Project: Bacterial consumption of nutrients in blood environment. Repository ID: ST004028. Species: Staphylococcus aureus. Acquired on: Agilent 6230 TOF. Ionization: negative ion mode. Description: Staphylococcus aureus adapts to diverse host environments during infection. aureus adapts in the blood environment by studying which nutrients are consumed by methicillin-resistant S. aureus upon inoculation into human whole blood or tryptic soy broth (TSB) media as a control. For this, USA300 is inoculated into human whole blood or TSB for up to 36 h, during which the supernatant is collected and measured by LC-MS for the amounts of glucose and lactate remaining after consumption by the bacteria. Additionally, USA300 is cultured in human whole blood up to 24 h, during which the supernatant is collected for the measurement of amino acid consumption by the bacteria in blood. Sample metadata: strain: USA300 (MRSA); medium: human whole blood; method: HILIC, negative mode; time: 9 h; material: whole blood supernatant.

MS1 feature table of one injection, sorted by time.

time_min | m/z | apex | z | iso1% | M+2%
1.21 | 116.956 | 8.1e3 | - | - | -
1.21 | 225.888 | 8.1e3 | - | - | -
1.23 | 255.081 | 1.9e4 | - | - | -
1.23 | 369.086 | 1.6e4 | - | - | -
1.23 | 247.043 | 1.6e4 | - | - | -
1.23 | 352.089 | 1.5e4 | - | - | -
1.23 | 959.979 | 1.5e4 | - | - | -
1.23 | 280.066 | 1.3e4 | - | - | -
1.23 | 355.087 | 1.2e4 | - | - | -
1.23 | 156.867 | 9.2e3 | - | - | -
1.23 | 479.154 | 9.1e3 | - | - | -
1.23 | 453.143 | 7.0e3 | - | - | -
1.25 | 234.040 | 1.9e4 | - | - | -
1.25 | 322.103 | 1.1e4 | - | - | -
1.25 | 250.056 | 8.7e3 | - | - | -
1.25 | 282.071 | 8.6e3 | - | - | -
1.25 | 515.231 | 7.7e3 | - | - | -
1.26 | 383.219 | 2.9e4 | - | - | -
1.26 | 310.092 | 2.6e4 | - | - | -
1.26 | 178.045 | 2.4e4 | - | - | -
1.26 | 313.163 | 2.2e4 | - | - | -
1.26 | 326.084 | 2.1e4 | - | - | -
1.26 | 272.069 | 1.8e4 | - | - | -
1.26 | 274.070 | 1.7e4 | - | - | -
1.26 | 476.160 | 1.6e4 | - | - | -
1.26 | 151.035 | 1.4e4 | - | - | -
1.26 | 359.138 | 1.2e4 | - | - | -
1.26 | 403.122 | 9.4e3 | - | - | -
1.26 | 488.204 | 8.1e3 | - | - | -
1.26 | 733.287 | 8.0e3 | - | - | -
1.26 | 284.061 | 7.9e3 | - | - | -
1.26 | 490.189 | 6.3e3 | - | - | -
1.26 | 404.135 | 6.2e3 | - | - | -
1.28 | 389.060 | 1.8e4 | - | - | -
1.28 | 115.919 | 1.7e4 | - | - | -
1.28 | 162.047 | 1.5e4 | - | - | -
1.28 | 517.218 | 1.4e4 | - | - | -
1.28 | 627.295 | 1.3e4 | - | - | -
1.28 | 142.928 | 1.2e4 | - | - | -
1.28 | 489.213 | 1.1e4 | - | - | -
1.28 | 1038.003 | 6.9e3 | - | - | -
1.30 | 619.036 | 2.2e4 | - | - | -
1.30 | 503.205 | 1.7e4 | - | - | -
1.30 | 461.202 | 1.4e4 | - | - | -
1.30 | 264.943 | 1.0e4 | - | - | -
1.30 | 1065.928 | 1.0e4 | - | - | -
1.30 | 413.980 | 9.2e3 | - | - | -
1.30 | 540.098 | 8.4e3 | - | - | -
1.31 | 342.048 | 2.6e4 | - | - | -
1.31 | 283.070 | 2.2e4 | - | - | -
1.31 | 630.143 | 2.0e4 | - | - | -
1.31 | 138.969 | 1.8e4 | - | - | -
1.31 | 348.142 | 1.7e4 | - | - | -
1.31 | 432.985 | 1.3e4 | - | - | -
1.31 | 130.993 | 1.2e4 | - | - | -
1.31 | 389.150 | 9.4e3 | - | - | -
1.31 | 1021.579 | 9.2e3 | - | - | -
1.31 | 531.223 | 7.8e3 | - | - | -
1.33 | 646.261 | 2.3e4 | 1 | 39 | -
1.33 | 498.292 | 2.2e4 | - | - | -
1.33 | 232.050 | 1.8e4 | - | - | -
1.33 | 434.232 | 7.5e3 | - | - | -
1.35 | 234.048 | 2.0e4 | - | - | -
1.35 | 375.136 | 1.8e4 | - | - | -
1.35 | 289.097 | 1.7e4 | - | - | -
1.35 | 152.015 | 1.6e4 | - | - | -
1.36 | 410.145 | 3.1e4 | - | - | -
1.36 | 327.074 | 3.0e4 | - | - | -
1.36 | 408.136 | 2.9e4 | - | - | -
1.36 | 497.299 | 2.8e4 | - | - | -
1.36 | 404.147 | 2.2e4 | - | - | -
1.36 | 312.075 | 2.1e4 | - | - | -
1.36 | 306.081 | 1.9e4 | - | - | -
1.36 | 212.019 | 1.8e4 | - | - | -
1.36 | 116.034 | 1.7e4 | - | - | -
1.36 | 171.009 | 1.7e4 | - | - | -
1.36 | 157.861 | 1.6e4 | - | - | -
1.36 | 432.143 | 1.6e4 | - | - | -
1.36 | 207.960 | 1.5e4 | - | - | -
1.36 | 352.099 | 1.5e4 | - | - | -
1.36 | 327.176 | 9.9e3 | - | - | -
1.36 | 465.161 | 9.9e3 | - | - | -
1.38 | 220.790 | 3.0e4 | - | - | -
1.38 | 132.029 | 2.7e4 | - | - | -
1.38 | 394.121 | 2.3e4 | - | - | -
1.38 | 301.076 | 2.2e4 | - | - | -
1.38 | 418.133 | 2.1e4 | - | - | -
1.38 | 112.038 | 2.0e4 | - | - | -
1.38 | 324.094 | 1.7e4 | - | - | -
1.38 | 405.149 | 1.7e4 | - | - | -
1.38 | 282.080 | 1.7e4 | - | - | -
1.38 | 238.981 | 1.6e4 | - | - | -
1.38 | 292.870 | 1.5e4 | - | - | -
1.38 | 182.835 | 1.4e4 | - | - | -
1.38 | 304.000 | 1.1e4 | - | - | -
1.38 | 414.119 | 1.0e4 | - | - | -
1.38 | 308.089 | 9.8e3 | - | - | -
1.38 | 571.495 | 7.4e3 | - | - | -
1.40 | 201.096 | 3.1e4 | - | - | -
1.40 | 290.094 | 3.1e4 | - | - | -
1.40 | 207.811 | 3.1e4 | - | - | -
1.40 | 196.809 | 2.6e4 | - | - | -
1.40 | 285.071 | 2.3e4 | - | - | -
1.40 | 297.065 | 2.1e4 | - | - | -
1.40 | 211.804 | 2.0e4 | - | - | -
1.40 | 200.803 | 2.0e4 | - | - | -
1.40 | 382.117 | 1.9e4 | - | - | -
1.40 | 108.901 | 1.5e4 | - | - | -
1.40 | 203.797 | 1.5e4 | - | - | -
1.40 | 386.121 | 1.3e4 | - | - | -
1.40 | 96.921 | 1.0e4 | - | - | -
1.41 | 496.304 | 2.0e4 | - | - | -
1.41 | 229.109 | 2.0e4 | - | - | -
1.41 | 197.026 | 1.9e4 | - | - | -
1.41 | 84.975 | 1.9e4 | - | - | -
1.41 | 110.898 | 1.7e4 | - | - | -
1.41 | 154.874 | 1.4e4 | - | - | -
1.41 | 396.126 | 9.2e3 | - | - | -
1.43 | 333.068 | 3.1e4 | - | - | -
1.43 | 130.048 | 2.9e4 | - | - | -
1.43 | 1053.875 | 2.1e4 | - | - | -
1.43 | 345.086 | 1.8e4 | - | - | -
1.43 | 371.086 | 1.7e4 | - | - | -
1.43 | 261.045 | 1.6e4 | - | - | -
1.43 | 238.070 | 1.2e4 | - | - | -
1.43 | 156.921 | 9.8e3 | - | - | -
1.43 | 212.924 | 8.3e3 | - | - | -
1.48 | 498.140 | 1.1e4 | - | - | -
1.50 | 343.062 | 2.7e4 | - | - | -
1.50 | 583.266 | 2.6e4 | - | - | -
1.50 | 555.237 | 2.6e4 | - | - | -
1.50 | 364.122 | 2.4e4 | - | - | -
1.50 | 255.071 | 2.3e4 | - | - | -
1.50 | 358.048 | 2.2e4 | - | - | -
1.50 | 315.089 | 2.1e4 | - | - | -
1.50 | 357.036 | 1.9e4 | - | - | -
1.50 | 182.024 | 1.6e4 | - | - | -
1.50 | 610.311 | 1.5e4 | - | - | -
1.50 | 369.071 | 1.5e4 | - | - | -
1.50 | 256.069 | 1.5e4 | - | - | -
1.50 | 430.108 | 1.2e4 | - | - | -
1.50 | 391.082 | 1.1e4 | - | - | -
1.50 | 584.261 | 9.2e3 | - | - | -
1.50 | 643.042 | 9.1e3 | - | - | -
1.50 | 629.026 | 8.0e3 | - | - | -
1.50 | 221.023 | 7.0e3 | - | - | -
1.50 | 419.108 | 6.3e3 | - | - | -
1.51 | 367.997 | 2.7e4 | - | - | -
1.51 | 654.341 | 2.6e4 | - | - | -
1.51 | 640.324 | 2.3e4 | - | - | -
1.51 | 552.984 | 2.3e4 | - | - | -
1.51 | 455.008 | 1.9e4 | - | - | -
1.51 | 549.235 | 1.9e4 | - | - | -
1.51 | 473.192 | 1.9e4 | - | - | -
1.51 | 237.046 | 1.7e4 | - | - | -
1.51 | 601.053 | 1.7e4 | - | - | -
1.51 | 668.348 | 1.5e4 | - | - | -
1.51 | 158.987 | 1.4e4 | - | - | -
1.51 | 770.921 | 1.4e4 | - | - | -
1.51 | 494.114 | 1.3e4 | - | - | -
1.51 | 624.327 | 1.3e4 | - | - | -
1.51 | 362.068 | 1.3e4 | - | - | -
1.51 | 466.179 | 1.3e4 | - | - | -
1.51 | 443.171 | 1.1e4 | - | - | -
1.51 | 771.502 | 1.0e4 | - | - | -
1.51 | 638.339 | 9.8e3 | - | - | -
1.51 | 652.359 | 9.3e3 | - | - | -
1.51 | 666.364 | 9.1e3 | - | - | -
1.51 | 490.205 | 8.4e3 | - | - | -
1.51 | 485.129 | 6.5e3 | - | - | -
1.53 | 237.984 | 3.0e4 | - | - | -
1.53 | 503.217 | 2.8e4 | - | - | -
1.53 | 511.246 | 2.5e4 | - | - | -
1.53 | 286.983 | 2.1e4 | - | - | -
1.53 | 525.261 | 2.0e4 | - | - | -
1.53 | 261.027 | 1.7e4 | - | - | -
1.53 | 539.272 | 1.6e4 | - | - | -
1.53 | 553.287 | 1.2e4 | - | - | -
1.53 | 1058.902 | 1.2e4 | - | - | -
1.53 | 602.892 | 1.2e4 | - | - | -
1.53 | 382.096 | 1.1e4 | - | - | -
1.53 | 868.900 | 1.1e4 | - | - | -
1.53 | 300.041 | 1.0e4 | - | - | -
1.53 | 458.219 | 1.0e4 | - | - | -
1.53 | 251.044 | 8.5e3 | - | - | -
1.55 | 700.868 | 2.7e4 | - | - | -
1.55 | 373.074 | 2.2e4 | - | - | -
1.55 | 498.288 | 2.2e4 | - | - | -
1.55 | 596.884 | 1.9e4 | - | - | -
1.55 | 188.994 | 1.8e4 | - | - | -
1.55 | 241.002 | 1.7e4 | - | - | -
1.55 | 547.223 | 1.5e4 | - | - | -
1.55 | 154.963 | 1.4e4 | - | - | -
1.55 | 454.218 | 1.3e4 | - | - | -
1.55 | 290.000 | 1.2e4 | - | - | -
1.55 | 716.843 | 1.0e4 | - | - | -
1.55 | 498.911 | 9.0e3 | - | - | -
1.56 | 798.846 | 2.3e4 | - | - | -
1.56 | 213.004 | 2.0e4 | - | - | -
1.56 | 224.022 | 1.7e4 | - | - | -
